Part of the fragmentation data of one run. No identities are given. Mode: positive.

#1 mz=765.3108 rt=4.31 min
187.1442, 181
211.0578, 76
215.1393, 169
227.1036, 112
229.0641, 519
257.0577, 395
380.2227, 104
386.1023, 532
387.1067, 128
442.1263, 135
443.1265, 108
451.1272, 86
459.1538, 163
469.1378, 999
470.1419, 234
471.1344, 75
487.1490, 652
488.1535, 176
582.2187, 300
583.2265, 132
600.2289, 147
633.3047, 76

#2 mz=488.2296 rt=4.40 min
70.0672, 89
130.0650, 290
131.0703, 39
132.0805, 98
159.0918, 724
160.0948, 87
170.0604, 646
171.0630, 81
188.0713, 280
189.0732, 39
205.0977, 212
215.0846, 36
239.1196, 109
256.1458, 80
284.1375, 65
294.1233, 107
302.1501, 999
303.1533, 203
340.1293, 64
443.2076, 95
471.2029, 55
488.2319, 69

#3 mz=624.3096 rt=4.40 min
477.9890, 39
540.0051, 109
558.0176, 37
622.0283, 999

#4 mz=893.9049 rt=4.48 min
86.0967, 149
150.0590, 76
197.1285, 107
215.1363, 78
263.1420, 73
328.1508, 71
365.1807, 91
383.1934, 259
411.1821, 170
413.2020, 123
494.2249, 999
495.2262, 241
512.2296, 244
513.2358, 145
528.2359, 114
565.3103, 72
593.2858, 368
594.2913, 225
611.3018, 125
617.1992, 79
656.2949, 71
785.3320, 101

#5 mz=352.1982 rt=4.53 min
93.0720, 59
121.0665, 54
139.1117, 130
140.0822, 136
143.0442, 87
151.0600, 87
155.0474, 158
156.0424, 245
158.0545, 59
169.0718, 329
170.0577, 68
178.0619, 355
180.0548, 75
192.1515, 195
194.0664, 98
195.0749, 999
196.0813, 485
197.0880, 66
208.0844, 119
260.1400, 114
278.1507, 55
352.1989, 532

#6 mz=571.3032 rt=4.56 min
84.0480, 110
86.0976, 349
102.0548, 144
132.1020, 454
169.1341, 358
183.1144, 118
185.1660, 154
197.1279, 557
198.1326, 140
201.1239, 324
213.0876, 114
215.1410, 142
229.1164, 598
243.1341, 999
244.1363, 158
326.1715, 184
328.1866, 520
329.1881, 116
358.1594, 255
425.2432, 144
441.2011, 122
457.2285, 138

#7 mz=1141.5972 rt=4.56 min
169.1335, 92
229.1192, 123
243.1312, 86
261.1414, 84
312.1539, 101
326.1680, 111
328.1874, 322
358.1617, 92
441.1988, 146
441.2707, 156
457.2650, 999
458.2662, 193
570.3122, 191
572.2902, 313
667.3126, 83
685.3405, 411
686.3438, 125
701.3405, 152
881.4592, 210
1010.5098, 150
1011.5050, 117
1141.5950, 837

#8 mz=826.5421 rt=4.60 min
186.1246, 317
213.1608, 109
214.1188, 564
299.2100, 84
312.2277, 121
313.1846, 85
327.2029, 976
328.2072, 152
411.2977, 93
412.2578, 87
426.2729, 999
427.2733, 246
428.2774, 91
508.3146, 89
525.3405, 708
526.3422, 303
624.4060, 384
625.4106, 165
638.4241, 97
737.4905, 235
738.4921, 111
826.5394, 106

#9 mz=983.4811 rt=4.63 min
110.0721, 80
236.0647, 17
253.0945, 39
316.1486, 24
344.1473, 23
368.1201, 19
416.2310, 98
417.2318, 26
531.2588, 38
646.2782, 24
677.3268, 98
678.3348, 29
705.3218, 166
706.3215, 68
707.3076, 21
824.3969, 36
852.3931, 73
853.3929, 39
854.4102, 20
965.4661, 28
966.4822, 21
983.4830, 999

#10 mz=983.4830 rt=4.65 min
110.0701, 95
316.1524, 66
317.1526, 39
378.1325, 43
416.2314, 103
463.2154, 40
507.1711, 52
646.2800, 57
677.3346, 149
678.3287, 48
705.3136, 177
706.3230, 62
707.2965, 41
852.3965, 106
983.4812, 999

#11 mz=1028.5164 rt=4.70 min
219.1339, 58
245.0777, 372
246.0790, 37
354.1666, 67
356.1049, 87
358.1628, 65
374.1209, 107
469.1925, 326
470.1995, 82
570.2409, 93
598.2361, 999
599.2421, 259
600.2461, 51
693.3180, 35
711.3188, 622
712.3226, 237
713.3306, 62
810.3879, 297
811.3882, 161
812.3923, 49
897.4161, 81
898.4259, 69

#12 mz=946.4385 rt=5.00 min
120.0804, 330
233.1653, 71
263.1023, 109
276.1351, 375
277.1185, 254
334.1399, 174
377.1844, 205
378.1883, 85
390.2093, 92
405.1784, 999
406.1811, 239
447.2215, 102
490.2677, 269
491.2687, 75
518.2612, 587
519.2648, 170
541.2661, 96
637.3278, 89
665.3294, 239
666.3334, 85
780.3568, 152
946.4382, 265

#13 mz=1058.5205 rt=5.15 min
177.1027, 131
205.0963, 137
242.1505, 157
263.1035, 144
334.1388, 334
361.2220, 307
389.2198, 249
390.2054, 200
405.1773, 409
447.2251, 198
490.2642, 224
518.2616, 960
519.2653, 263
603.3543, 246
631.3416, 563
632.3477, 245
665.3281, 190
666.3407, 113
778.4182, 201
893.4382, 319
894.4486, 138
1058.5186, 999

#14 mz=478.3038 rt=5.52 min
130.0872, 56
154.1591, 216
208.1431, 344
226.1585, 74
236.1368, 73
252.1362, 273
269.1605, 86
291.2206, 71
293.2330, 59
337.2242, 999
338.2275, 166
339.2329, 52
365.2190, 102
366.2247, 50
404.2967, 72
407.3003, 103
450.3068, 527
451.3083, 234
478.3049, 53

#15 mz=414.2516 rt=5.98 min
169.0722, 82
196.0837, 189
203.1436, 104
219.1753, 999
220.1780, 160

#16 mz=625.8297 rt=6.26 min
393.9695, 42
475.9948, 39
477.9870, 46
478.9894, 31
540.0052, 107
541.0090, 95
558.0135, 38
559.0134, 41
622.0309, 615
623.0322, 999
624.0358, 220

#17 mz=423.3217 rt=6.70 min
109.0759, 36
195.0757, 56
205.1725, 32
207.1841, 103
249.1950, 62
251.1809, 44
267.2096, 38
268.2089, 39
293.1857, 83
311.1926, 83
312.2012, 31
363.2998, 49
376.3294, 34
405.3122, 54
420.3259, 32
423.3222, 999

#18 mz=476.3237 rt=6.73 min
109.1003, 37
133.1029, 31
169.0720, 475
194.0636, 30
195.0756, 343
196.0833, 999
197.0882, 92
245.2240, 31
337.2771, 55
459.3145, 32

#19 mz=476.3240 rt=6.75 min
97.1023, 39
121.0660, 41
149.1346, 31
169.0725, 298
170.0725, 35
195.0753, 365
196.0832, 999
197.0848, 87
337.2738, 211
346.2806, 33
458.3143, 52

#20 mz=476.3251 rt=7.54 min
169.0773, 106
180.0531, 45
195.0760, 999
196.0815, 296
364.2945, 79

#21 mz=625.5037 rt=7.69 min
322.2269, 32
323.2563, 650
324.2599, 143
325.2357, 668
326.2384, 104
393.9730, 36
455.9895, 34
475.9942, 37
477.9926, 63
540.0068, 113
558.0175, 40
622.0292, 999
623.0320, 245

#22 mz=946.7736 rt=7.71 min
323.2546, 34
325.2350, 78
339.2174, 58
345.2387, 999
346.2424, 158
357.2308, 149
358.2356, 38
375.2431, 49
640.4877, 39
641.4672, 274
642.4702, 128
643.4777, 57
644.0085, 79

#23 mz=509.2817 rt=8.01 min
104.1075, 49
181.0262, 65
184.0766, 73
453.2214, 119
454.2212, 53
509.2791, 999

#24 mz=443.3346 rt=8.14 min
146.0626, 53
159.0941, 56
188.0719, 171
377.2589, 23
443.3359, 999

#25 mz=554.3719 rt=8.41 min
299.1902, 46
340.3231, 57
341.3201, 76
554.3714, 999

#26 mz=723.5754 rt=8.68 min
367.2819, 423
368.2859, 118
369.2998, 42
379.2824, 999
380.2860, 238

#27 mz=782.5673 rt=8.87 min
86.0986, 82
146.9824, 931
164.9931, 55
184.0737, 659
185.0786, 30
577.5213, 338
578.5227, 177
579.5280, 32
599.5008, 564
600.5043, 216
601.5066, 74
723.4937, 587
724.4987, 280
725.4992, 66
780.5534, 30
782.5663, 999

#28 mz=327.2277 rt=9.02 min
107.0878, 41
135.1191, 47
284.2994, 112
285.2957, 57
327.2286, 999

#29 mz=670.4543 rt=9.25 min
184.0734, 42
670.4556, 999

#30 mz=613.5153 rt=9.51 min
223.0619, 49
285.0103, 93
299.0662, 38
329.2432, 999
330.2472, 178
355.0700, 117
356.0746, 36
357.0663, 30

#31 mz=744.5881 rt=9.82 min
184.0736, 999
200.9537, 106
605.5566, 50
742.5084, 58
744.5843, 108

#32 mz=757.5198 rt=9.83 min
124.9999, 37
184.0734, 999
757.5179, 216

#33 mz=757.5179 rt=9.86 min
184.0740, 999
185.0769, 37
757.5207, 299

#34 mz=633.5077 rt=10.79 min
158.9655, 126
226.9541, 94
508.3987, 46
630.4722, 85
631.4905, 925
633.5070, 999

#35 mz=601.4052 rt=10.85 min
158.9671, 131
226.9542, 65
284.8128, 54
533.4207, 999
534.4218, 461
535.4263, 132
599.3972, 171
599.7315, 77

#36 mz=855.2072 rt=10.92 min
216.9264, 24
285.0130, 27
352.9019, 25
355.0720, 32
357.0732, 28
855.2068, 999

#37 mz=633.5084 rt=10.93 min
90.9782, 39
158.9651, 37
226.9502, 67
293.2106, 36
295.2237, 38
337.2786, 34
339.2891, 42
631.4921, 999
633.5072, 682

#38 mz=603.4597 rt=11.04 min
601.4747, 64
601.5256, 191
603.4606, 999

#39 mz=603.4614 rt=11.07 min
200.9533, 51
265.1787, 85
601.5278, 47
603.4618, 999

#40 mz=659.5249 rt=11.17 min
90.9781, 35
158.9668, 92
184.8887, 35
216.9226, 52
218.9172, 30
226.9530, 83
377.2631, 28
657.4385, 30
657.5071, 136
659.5211, 999

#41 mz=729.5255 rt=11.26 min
158.9640, 51
216.9250, 61
226.9527, 71
561.4470, 175
562.4520, 42
659.5238, 475
660.5201, 210
661.5380, 999
662.5409, 355
663.4867, 42
663.5567, 42
686.4430, 66

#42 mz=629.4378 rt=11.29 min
90.9773, 49
560.5000, 41
561.4487, 999
562.4531, 385
563.4575, 87

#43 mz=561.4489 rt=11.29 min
90.9776, 54
559.5199, 399
561.4498, 999

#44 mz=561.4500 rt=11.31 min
559.4473, 40
559.5202, 256
561.4488, 999

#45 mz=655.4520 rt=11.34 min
90.9777, 33
321.2442, 32
587.4650, 999
588.4684, 411
589.4739, 55

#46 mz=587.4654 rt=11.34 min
158.9668, 43
216.9223, 42
587.4627, 999

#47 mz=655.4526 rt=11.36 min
90.9782, 75
587.4661, 999
588.4681, 456
589.4732, 100

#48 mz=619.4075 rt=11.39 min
80.9490, 233
216.9222, 154
289.9427, 132
331.9575, 151
393.9712, 154
413.9732, 158
415.9623, 119
455.9897, 205
475.9940, 200
477.9914, 398
540.0073, 999
558.0135, 339
561.4495, 181
617.4670, 115

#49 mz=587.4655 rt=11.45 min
158.9622, 30
585.4487, 999
587.4646, 406

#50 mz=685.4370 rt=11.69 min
685.4369, 999

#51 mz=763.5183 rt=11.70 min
90.9794, 70
101.0723, 999
102.0732, 55
226.9504, 154
627.4922, 132
639.5072, 48

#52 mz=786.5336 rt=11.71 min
123.0915, 120
124.0881, 999
125.0835, 224
216.9209, 50
607.3898, 49

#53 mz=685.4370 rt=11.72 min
685.4369, 999

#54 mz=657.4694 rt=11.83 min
90.9777, 44
589.4810, 999
590.4855, 424
591.4873, 102

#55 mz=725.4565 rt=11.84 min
158.9647, 56
589.4796, 999
590.4852, 412
591.4813, 50
685.4374, 252
686.4346, 131
687.4422, 35

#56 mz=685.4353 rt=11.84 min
615.4939, 942
616.4994, 524
617.5172, 65
685.4387, 999

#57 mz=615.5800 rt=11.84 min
613.5484, 38
615.5795, 999

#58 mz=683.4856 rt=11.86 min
615.4979, 999
616.4988, 507
617.5007, 100

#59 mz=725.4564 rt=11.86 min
90.9802, 36
589.4820, 999
590.4843, 349
591.4865, 75
685.4355, 360
686.4489, 98

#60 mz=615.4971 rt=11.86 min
615.4982, 742
615.5805, 999

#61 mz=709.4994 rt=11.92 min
90.9779, 43
641.5109, 999
642.5138, 461
643.5159, 104
706.1439, 60
706.4816, 55

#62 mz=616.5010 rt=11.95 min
540.0038, 169
613.5166, 149
616.5014, 999

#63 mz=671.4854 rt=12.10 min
80.9490, 39
90.9803, 46
603.4964, 999
604.4989, 387
605.5029, 109
668.5649, 61
669.4301, 41

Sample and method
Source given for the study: food metagenome
Mass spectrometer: maXis
Material: beef
Extract: ethanol
Method: C18 reversed-phase UHPLC, maXis Impact, positive mode
Dataset: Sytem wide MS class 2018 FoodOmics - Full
